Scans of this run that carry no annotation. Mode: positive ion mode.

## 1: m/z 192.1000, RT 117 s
<mz>192.101 133.065 84.960 112.137</mz>
<intensity>100 16 5 3</intensity>

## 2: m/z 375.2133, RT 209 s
<mz>170.118 88.039 87.044 199.089</mz>
<intensity>100 36 6 5</intensity>

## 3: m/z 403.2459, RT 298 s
<mz>403.248 344.184 185.846 109.064</mz>
<intensity>100 22 3 2</intensity>

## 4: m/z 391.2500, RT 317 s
<mz>391.246 95.085 93.070 212.859 81.070 106.059</mz>
<intensity>100 4 3 3 3 3</intensity>

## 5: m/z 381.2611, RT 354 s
<mz>381.261 226.053 61.089 61.006 71.015</mz>
<intensity>100 2 2 2 2</intensity>

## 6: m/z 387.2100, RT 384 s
<mz>387.210 105.070 214.161</mz>
<intensity>100 8 8</intensity>

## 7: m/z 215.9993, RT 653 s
<mz>87.977 173.989</mz>
<intensity>100 57</intensity>

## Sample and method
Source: Mus musculus
MS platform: Q Exactive
Preparation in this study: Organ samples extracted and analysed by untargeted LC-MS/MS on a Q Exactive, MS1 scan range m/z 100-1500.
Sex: female
Material: lung
Dataset: ABX 3D Mouse Plates 22-28
